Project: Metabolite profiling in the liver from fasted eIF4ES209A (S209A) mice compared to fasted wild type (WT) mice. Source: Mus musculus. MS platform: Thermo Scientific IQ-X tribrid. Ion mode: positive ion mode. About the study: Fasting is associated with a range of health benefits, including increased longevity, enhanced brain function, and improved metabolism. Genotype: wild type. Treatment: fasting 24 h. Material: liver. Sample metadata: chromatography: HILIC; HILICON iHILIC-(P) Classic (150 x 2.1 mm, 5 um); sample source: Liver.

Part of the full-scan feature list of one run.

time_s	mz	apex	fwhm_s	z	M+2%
252	99.055	1.3e5	26	-	-
252	198.124	1.2e5	64	-	-
252	212.086	1.0e5	25	-	-
252	212.083	1.0e5	101	-	-
252	252.048	8.4e4	14	-	-
252	334.114	8.3e4	11	-	-
252	415.172	8.0e4	11	-	-
252	114.091	7.4e4	17	-	-
252	366.096	7.2e4	8	-	-
252	352.125	7.2e4	11	-	-
252	242.114	7.1e4	11	-	-
252	87.055	7.0e4	11	-	-
252	156.077	5.5e4	14	-	-
252	236.113	5.5e4	14	-	-
252	374.107	5.3e4	9	-	-
252	486.234	5.2e4	9	-	-
252	310.129	5.1e4	9	-	-
252	561.210	4.9e4	8	-	-
252	291.049	4.1e4	9	-	-
252	316.103	4.0e4	11	-	-
252	212.080	3.8e4	15	-	-
252	208.097	3.7e4	9	-	-
252	374.327	3.2e4	12	-	-
252	315.158	3.1e4	11	-	-
252	204.123	3.0e4	12	-	-
252	240.123	2.8e4	12	-	-
252	830.569	2.8e4	14	-	-
252	382.202	2.7e4	12	-	-
252	313.197	2.6e4	29	-	-
252	246.134	2.6e4	19	-	-
252	76.039	2.5e4	12	-	-
252	170.118	2.5e4	23	-	-
253	276.181	3.7e5	11	1	-
253	207.113	2.2e5	9	-	-
253	113.035	1.8e5	9	-	-
253	139.050	1.3e5	11	-	-
253	120.066	1.1e5	17	-	-
253	316.137	1.1e5	12	-	-
253	195.049	1.0e5	9	-	-
253	194.048	8.9e4	8	-	-
